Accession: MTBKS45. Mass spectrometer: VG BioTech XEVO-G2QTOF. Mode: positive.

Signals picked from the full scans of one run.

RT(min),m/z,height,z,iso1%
5.79,169.979,3.1e2,-,-
5.80,141.958,4.5e2,-,-
5.80,113.963,2.9e2,-,-
5.80,199.987,4.2e2,-,-
5.80,171.993,3.9e2,-,-
5.81,111.523,3.1e2,-,-
5.82,154.989,4.2e2,-,-
5.82,111.520,3.4e2,-,-
5.82,130.008,3.0e2,-,-
5.82,141.960,5.7e2,-,-
5.82,199.992,2.7e2,-,-
5.83,176.973,3.4e2,-,-
5.85,184.984,3.0e2,-,-
5.85,169.975,3.3e2,-,-
5.85,182.985,5.6e2,-,-
5.85,141.960,3.7e2,-,-
5.86,199.990,3.1e2,-,-
5.86,154.990,3.2e2,-,-
5.86,156.968,2.8e2,-,-
5.87,199.985,3.5e2,-,-
5.87,141.957,3.9e2,-,-
5.88,169.980,3.4e2,-,-
5.88,111.522,3.7e2,-,-
5.88,137.989,3.6e2,-,-
5.88,141.961,3.6e2,-,-
5.88,169.976,2.8e2,-,-
5.89,182.984,3.9e2,-,-
5.89,184.985,3.7e2,-,-
5.89,171.992,3.6e2,-,-
5.89,111.523,3.0e2,-,-
5.90,207.065,4.6e2,-,-
5.92,182.985,4.8e2,-,-
5.92,169.979,4.0e2,-,-
5.93,171.993,3.3e2,-,-
5.93,141.962,2.9e2,-,-
5.94,199.989,5.2e2,-,-
5.95,182.986,4.7e2,-,-
5.95,169.977,3.3e2,-,-
5.95,110.523,2.9e2,-,-
5.96,141.959,5.9e2,-,-
5.96,199.985,3.0e2,-,-
5.96,159.965,3.0e2,-,-
5.96,171.149,2.8e2,-,-
5.97,113.963,4.6e2,-,-
5.97,137.989,2.9e2,-,-
5.98,182.983,4.1e2,-,-
5.98,199.989,4.3e2,-,-
5.98,171.991,4.0e2,-,-
5.98,156.965,3.2e2,-,-
5.98,113.966,2.9e2,-,-
5.99,158.003,4.6e2,-,-
6.00,141.961,4.2e2,-,-
6.01,199.990,4.2e2,-,-
6.01,171.152,2.6e2,-,-
6.01,184.985,3.1e2,-,-
6.01,159.962,3.0e2,-,-
6.02,158.006,3.4e2,-,-
6.02,128.950,4.6e2,-,-
6.02,171.994,3.6e2,-,-
6.02,113.965,3.5e2,-,-
6.03,158.005,3.4e2,-,-
6.03,159.967,2.9e2,-,-
6.04,176.973,2.7e2,-,-
6.04,158.002,3.3e2,-,-
6.05,184.987,2.9e2,-,-
6.05,182.986,5.0e2,-,-
6.05,199.990,4.2e2,-,-
6.06,171.153,3.2e2,-,-
6.06,154.988,2.6e2,-,-
6.07,182.986,4.6e2,1,13
6.07,158.005,3.1e2,-,-
6.08,169.977,4.2e2,-,-
6.08,113.962,2.9e2,-,-
6.08,184.985,4.2e2,-,-
6.09,154.990,4.7e2,-,-
6.10,141.959,4.5e2,-,-
6.11,182.987,4.5e2,-,-
6.12,158.003,4.2e2,-,-
6.12,184.985,4.1e2,-,-
6.12,171.995,4.0e2,-,-
6.13,154.990,3.3e2,-,-
6.15,182.984,5.1e2,-,-
6.16,139.987,2.7e2,-,-
6.16,158.001,3.4e2,-,-
6.16,159.964,3.2e2,-,-
6.16,159.970,2.7e2,-,-
6.17,158.003,5.2e2,-,-
6.17,184.985,3.2e2,-,-
6.17,171.150,2.7e2,-,-
6.19,201.048,3.5e2,-,-
6.19,137.987,3.2e2,-,-
6.19,128.951,4.9e2,-,-
6.20,163.039,5.7e2,-,-
6.20,154.990,3.6e2,-,-
6.20,171.992,3.5e2,-,-
6.21,199.991,3.8e2,-,-
6.21,184.986,3.9e2,-,-
6.21,154.986,2.7e2,-,-
6.21,158.007,3.2e2,-,-
6.21,199.988,4.3e2,-,-
